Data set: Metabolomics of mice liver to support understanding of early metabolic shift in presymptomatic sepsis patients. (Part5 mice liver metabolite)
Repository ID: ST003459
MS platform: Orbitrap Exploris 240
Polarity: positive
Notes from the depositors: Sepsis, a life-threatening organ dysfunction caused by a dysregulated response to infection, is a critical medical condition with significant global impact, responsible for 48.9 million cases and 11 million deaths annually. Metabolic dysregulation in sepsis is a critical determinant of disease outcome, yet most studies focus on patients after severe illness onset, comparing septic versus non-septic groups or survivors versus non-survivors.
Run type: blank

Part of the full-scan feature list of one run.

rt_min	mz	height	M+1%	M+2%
9.27	789.315	7.2e5	41	-
9.27	789.369	7.2e5	-	-
9.27	708.534	7.0e5	57	-
9.27	746.826	6.9e5	-	-
9.27	834.510	6.8e5	-	-
9.27	675.510	6.8e5	-	-
9.27	363.311	6.8e5	-	-
9.27	886.166	6.0e5	65	-
9.27	749.558	5.6e5	-	-
9.27	787.703	5.4e5	-	-
9.27	95.085	4.9e5	-	-
9.27	318.245	4.9e5	-	-
9.28	251.201	3.8e6	17	-
9.28	834.334	1.6e6	-	-
9.28	709.285	1.5e6	-	-
9.28	709.185	1.0e6	-	-
9.28	191.179	9.4e5	-	-
9.28	268.227	9.3e5	-	-
9.28	746.352	7.9e5	-	-
9.29	747.826	7.2e5	65	-
9.29	747.668	6.1e5	-	-
9.29	746.300	6.0e5	-	-
9.31	373.306	6.1e5	-	-
9.31	747.721	5.2e5	-	-
9.33	429.319	6.0e5	-	-
9.34	87.080	2.8e7	-	-
9.34	424.364	4.2e6	22	4
9.34	504.320	3.5e6	23	-
9.34	531.258	5.7e5	-	-
9.36	387.274	5.9e5	20	-
9.39	101.096	5.4e6	-	-
9.41	468.390	4.6e6	26	4
9.41	427.267	3.0e6	24	-
9.41	422.311	1.8e6	23	-
9.41	548.347	1.7e6	26	-
9.42	405.285	8.6e5	24	-
9.43	87.080	2.8e7	-	-
9.43	381.298	4.3e6	21	3
9.43	359.316	2.3e6	-	-
9.44	341.305	7.6e5	-	-
9.44	376.342	7.5e5	26	-
9.45	371.327	1.2e6	22	-
9.45	675.419	7.0e5	58	-
9.48	512.416	2.8e6	27	-
9.48	592.373	1.3e6	31	-
9.48	631.393	1.0e6	83	-
9.48	653.406	7.7e5	97	-
9.51	609.380	1.4e6	68	-
9.52	101.096	5.4e6	-	-
9.52	587.367	1.8e6	71	-
9.52	258.243	9.8e5	17	-
9.53	565.354	2.1e6	66	-
9.53	556.442	1.5e6	32	-
9.53	636.399	1.1e6	35	-
9.54	87.080	2.8e7	-	-
9.54	247.227	2.6e6	15	-
9.54	543.340	2.3e6	63	-
9.54	403.233	2.1e6	23	-
9.54	425.215	1.1e6	19	-
9.54	107.070	9.4e5	-	-
9.54	329.160	7.9e5	22	-
9.56	521.327	2.0e6	69	-
9.56	680.425	9.0e5	34	-
9.56	600.468	6.1e5	32	-
9.57	499.314	2.0e6	61	-
9.57	291.253	9.3e5	14	-
9.59	284.331	5.6e5	22	-
9.60	101.096	5.3e6	-	-
9.60	477.301	1.7e6	56	-
9.60	724.452	4.9e5	31	-
9.60	936.568	4.8e5	58	-
9.61	325.199	2.3e6	18	-
9.61	455.288	1.0e6	56	-
9.61	330.337	7.0e5	20	-
9.62	285.206	1.7e6	19	-
9.62	892.542	7.9e5	61	19
9.63	848.516	1.1e6	64	17
9.64	87.080	2.7e7	-	-
9.64	101.096	5.3e6	-	-
9.65	427.267	2.9e6	22	-
9.65	804.490	1.5e6	45	12
9.65	422.311	1.2e6	27	-
9.65	375.290	4.8e5	52	-
9.66	760.463	1.4e6	50	16
9.66	405.285	8.9e5	24	-
9.67	287.222	1.9e7	18	2
9.67	245.175	5.7e6	14	-
9.67	217.143	1.5e6	12	-
9.67	203.128	1.5e6	11	-
9.67	185.117	9.2e5	-	-
9.67	231.159	8.2e5	13	-
9.68	716.437	1.3e6	43	-
9.68	672.411	1.0e6	44	12
9.71	628.385	7.0e5	43	-
9.72	309.204	2.0e6	-	-
9.73	199.169	2.2e7	13	-
9.73	111.117	1.0e7	8	-
9.73	304.248	7.3e6	17	2
9.73	318.264	7.2e5	-	-
9.73	584.359	5.3e5	41	-
9.74	101.096	5.4e6	-	-
9.88	87.080	2.5e7	-	-
9.90	73.065	6.2e6	-	-
9.90	343.332	7.2e5	22	-
9.95	485.811	7.1e5	-	-
9.97	87.082	5.1e5	-	-
9.98	73.065	6.5e6	-	-
9.98	463.131	1.5e6	35	24
10.00	101.096	5.1e6	-	-
10.02	402.358	1.9e6	25	-
10.05	272.258	1.3e6	17	-
10.07	73.065	6.2e6	-	-
10.07	101.096	5.3e6	-	-
10.13	72.081	4.7e6	-	-
10.16	228.232	9.0e5	17	-
10.19	299.258	7.7e5	21	-
10.21	73.065	6.4e6	-	-
10.25	261.242	5.6e5	16	-
10.28	251.047	6.1e6	13	-
10.28	363.172	8.0e5	25	-
10.41	73.065	6.2e6	-	-
10.46	371.101	5.6e5	29	23
10.50	87.080	2.6e7	-	-
10.51	72.081	4.6e6	-	-
10.57	488.325	7.1e5	22	-
10.57	600.468	5.8e5	31	-
10.57	408.368	5.2e5	22	-
10.61	101.096	5.2e6	-	-
10.62	512.416	5.8e5	-	-
10.63	72.081	5.1e6	-	-
10.64	325.235	1.1e6	20	-
10.64	172.133	8.5e5	12	-
10.64	194.115	8.3e5	-	-
10.64	155.107	5.2e5	-	-
10.64	303.253	4.9e5	-	-
10.70	532.352	6.3e5	26	-
10.70	452.395	5.9e5	28	-
10.74	73.065	5.9e6	-	-
10.77	600.469	5.4e5	-	-
10.78	661.411	4.8e5	92	-
10.79	556.442	6.0e5	-	-
10.81	101.096	5.2e6	-	-
10.81	639.398	6.0e5	82	-
10.82	496.421	6.7e5	27	-
10.83	617.385	7.2e5	80	-
10.85	468.390	5.3e5	-	-
10.87	595.372	8.9e5	72	-
10.90	87.080	2.6e7	-	-
10.90	573.359	9.4e5	68	-
10.94	551.345	9.5e5	63	-
10.96	101.096	5.2e6	-	-
10.98	73.065	6.3e6	-	-
10.98	529.332	7.9e5	67	-
11.00	507.319	5.7e5	65	-
11.01	485.810	8.3e5	-	-
11.02	253.214	7.7e5	10	-
11.02	688.521	5.3e5	37	-
11.05	644.495	6.7e5	34	-
11.07	73.065	6.1e6	-	-
11.08	600.468	8.0e5	36	-
11.09	101.096	5.1e6	-	-
11.09	413.266	1.0e6	28	-
11.11	391.284	3.0e6	29	4
11.11	556.442	9.8e5	35	-
11.14	512.416	1.3e6	26	-
11.16	87.080	2.7e7	-	-
11.17	468.390	1.3e6	24	-
11.18	275.258	2.0e6	17	-
11.19	87.080	2.7e7	-	-
11.19	654.332	1.6e6	34	9
11.19	424.363	1.2e6	32	7
11.20	363.311	5.2e5	26	-
11.21	380.337	9.7e5	20	-
11.22	319.284	9.2e5	22	-
11.22	336.311	6.3e5	25	-
11.42	101.096	5.2e6	-	-
11.43	87.080	2.7e7	-	-
11.45	658.510	6.2e5	40	-
11.46	485.811	1.0e6	-	-
11.46	503.822	6.5e5	-	-
11.50	614.484	8.6e5	33	8
11.54	570.458	9.3e5	36	9
11.54	553.408	9.0e5	34	-
11.56	526.431	9.5e5	31	7
11.60	482.405	8.4e5	30	-
11.61	683.294	6.9e5	16	-
11.64	438.379	6.0e5	34	-
11.66	682.290	2.3e6	-	-
11.68	485.812	8.6e5	-	-
11.68	294.920	5.9e5	-	-
11.68	315.253	5.4e5	21	-
11.72	101.096	5.2e6	-	-
11.74	371.316	1.1e6	26	-
11.74	698.264	1.0e6	-	-
11.75	554.176	6.8e5	48	34
11.78	660.308	9.1e5	-	-
11.79	677.335	1.6e6	-	-
11.80	614.484	7.4e5	33	8
11.83	430.389	7.9e5	23	-
11.85	570.458	7.8e5	37	-
11.89	87.080	2.7e7	-	-
11.89	526.432	8.9e5	27	-
11.92	101.096	5.1e6	-	-
11.94	482.405	7.4e5	29	-
11.97	438.379	5.8e5	-	-
12.02	101.096	5.2e6	-	-
12.10	87.080	2.6e7	-	-
12.11	101.096	5.1e6	-	-
12.13	485.811	8.9e5	-	-
12.13	503.822	4.8e5	-	-
12.18	278.245	8.7e5	18	-
12.19	256.264	4.1e6	17	-
12.23	101.096	5.2e6	-	-
12.24	73.065	6.5e6	-	-
12.28	101.096	5.2e6	-	-
12.35	101.096	5.2e6	-	-
12.51	73.065	6.3e6	-	-
12.67	101.096	5.1e6	-	-
12.68	87.082	4.9e5	-	-
12.72	101.096	5.1e6	-	-
12.78	101.096	5.2e6	-	-
12.79	73.065	6.2e6	-	-
12.91	101.096	5.3e6	-	-
12.92	282.279	1.2e6	18	-
13.00	101.096	5.2e6	-	-
13.01	353.266	7.9e6	21	2
13.01	331.284	4.1e6	21	3
13.01	313.274	1.9e6	21	-
13.01	369.240	7.8e5	22	-
13.02	348.311	8.1e5	19	-
13.06	73.065	6.5e6	-	-
13.12	72.081	5.2e6	-	-
13.17	87.080	2.7e7	-	-
13.17	73.065	6.4e6	-	-
13.31	73.065	6.4e6	-	-
13.32	87.080	2.7e7	0	-
13.32	101.096	5.3e6	-	-
13.32	485.811	8.5e5	-	-
13.39	101.096	5.2e6	-	-
13.47	73.065	6.3e6	-	-
13.50	72.081	5.2e6	-	-
13.55	485.811	8.9e5	-	-
13.55	503.822	5.3e5	-	-
13.56	87.080	2.7e7	-	-
13.57	101.096	5.2e6	-	-
13.67	101.096	5.2e6	-	-
13.71	73.065	6.2e6	-	-
13.78	87.080	2.6e7	-	-
13.82	73.065	6.1e6	-	-
13.82	101.096	5.1e6	-	-
13.83	87.080	2.7e7	-	-
13.94	101.096	5.1e6	-	-
14.01	87.080	2.6e7	-	-
14.05	101.096	5.0e6	-	-
14.14	485.811	1.3e6	-	-
14.14	503.822	7.1e5	-	-
14.24	553.408	4.9e5	-	-
14.39	654.259	7.8e5	-	-
14.40	649.304	4.8e5	31	-
14.45	101.096	5.2e6	-	-
14.47	485.811	1.1e6	-	-
14.47	503.822	5.9e5	-	-
14.49	73.065	6.3e6	-	-
14.53	73.065	6.1e6	-	-
14.54	101.096	5.0e6	-	-
14.62	313.330	6.4e5	11	-
14.65	73.065	6.3e6	-	-
14.65	312.326	2.7e6	-	-
14.70	101.096	5.1e6	-	-
14.74	485.811	4.4e6	-	-
14.74	503.822	2.4e6	-	-
14.74	294.920	1.3e6	-	-
14.74	471.796	1.3e6	-	-
14.74	470.812	8.8e5	-	-
14.74	483.816	7.4e5	-	-
14.74	507.794	5.9e5	-	-
14.75	101.096	5.1e6	-	-
14.84	101.096	5.2e6	-	-
14.95	101.096	5.1e6	-	-
